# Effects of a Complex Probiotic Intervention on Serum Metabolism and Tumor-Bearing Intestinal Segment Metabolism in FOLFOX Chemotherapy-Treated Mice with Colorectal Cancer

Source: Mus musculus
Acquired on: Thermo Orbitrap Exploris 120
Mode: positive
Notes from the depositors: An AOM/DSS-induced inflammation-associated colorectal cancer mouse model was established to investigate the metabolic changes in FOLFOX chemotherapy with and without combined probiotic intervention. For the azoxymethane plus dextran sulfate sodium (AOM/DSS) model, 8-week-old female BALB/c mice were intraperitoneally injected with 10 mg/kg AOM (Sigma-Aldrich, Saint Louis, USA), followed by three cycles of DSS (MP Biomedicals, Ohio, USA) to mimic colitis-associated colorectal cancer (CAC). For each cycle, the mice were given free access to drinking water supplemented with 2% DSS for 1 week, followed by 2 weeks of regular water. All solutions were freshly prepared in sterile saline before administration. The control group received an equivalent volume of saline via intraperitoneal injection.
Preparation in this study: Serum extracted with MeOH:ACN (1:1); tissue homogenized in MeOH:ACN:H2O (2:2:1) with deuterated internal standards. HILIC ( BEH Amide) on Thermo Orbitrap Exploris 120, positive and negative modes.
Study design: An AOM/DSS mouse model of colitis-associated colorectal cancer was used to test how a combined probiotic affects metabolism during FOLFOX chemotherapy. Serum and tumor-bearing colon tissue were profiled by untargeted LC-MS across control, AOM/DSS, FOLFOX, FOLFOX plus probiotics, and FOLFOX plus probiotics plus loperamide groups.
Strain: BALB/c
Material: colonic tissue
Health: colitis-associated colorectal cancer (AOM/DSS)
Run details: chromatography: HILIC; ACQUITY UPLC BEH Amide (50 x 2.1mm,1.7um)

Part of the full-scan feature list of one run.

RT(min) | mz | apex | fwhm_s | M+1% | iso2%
2.55 | 293.078 | 2.0e5 | 12 | - | -
2.55 | 117.102 | 1.8e5 | 9 | - | -
2.55 | 139.988 | 1.6e5 | 23 | - | -
2.55 | 150.006 | 1.4e5 | 7 | - | -
2.55 | 100.076 | 1.4e5 | 28 | - | -
2.55 | 230.138 | 1.3e5 | 11 | - | -
2.55 | 138.041 | 1.3e5 | 8 | - | -
2.56 | 432.394 | 9.6e5 | 3 | - | -
2.56 | 117.048 | 8.6e5 | 3 | - | -
2.56 | 126.022 | 3.0e5 | 19 | - | -
2.56 | 258.093 | 1.8e5 | 5 | - | -
2.56 | 252.049 | 1.7e5 | 5 | - | -
2.57 | 244.177 | 1.8e6 | 3 | - | -
2.57 | 144.102 | 1.7e6 | 3 | - | -
2.57 | 302.110 | 1.4e5 | 3 | - | -
2.59 | 200.077 | 1.6e6 | 3 | - | -
2.59 | 216.054 | 1.5e6 | 3 | - | -
2.59 | 119.083 | 1.4e6 | 3 | - | -
2.59 | 280.129 | 6.4e5 | 3 | - | -
2.59 | 130.086 | 3.5e5 | 3 | - | -
2.59 | 262.979 | 1.3e5 | 3 | - | -
2.60 | 230.242 | 1.5e6 | 3 | - | -
2.60 | 247.201 | 5.4e5 | 3 | - | -
2.60 | 222.183 | 4.4e5 | 3 | - | -
2.60 | 241.103 | 2.7e5 | 3 | - | -
2.61 | 199.039 | 1.7e5 | 10 | - | -
2.62 | 97.991 | 1.9e5 | 18 | - | -
2.62 | 584.473 | 1.7e5 | 7 | - | -
2.62 | 170.023 | 1.6e5 | 14 | - | -
2.63 | 243.183 | 1.1e6 | 5 | - | -
2.63 | 245.180 | 3.2e5 | 5 | - | -
2.63 | 104.599 | 1.8e5 | 5 | - | -
2.64 | 221.018 | 8.9e5 | 4 | - | -
2.64 | 255.119 | 7.3e5 | 4 | - | -
2.64 | 394.115 | 5.3e5 | 3 | - | -
2.64 | 166.036 | 3.1e5 | 3 | - | -
2.64 | 184.059 | 2.7e5 | 3 | - | -
2.64 | 232.103 | 2.1e5 | 11 | - | -
2.64 | 423.287 | 2.0e5 | 7 | - | -
2.64 | 243.000 | 1.9e5 | 3 | - | -
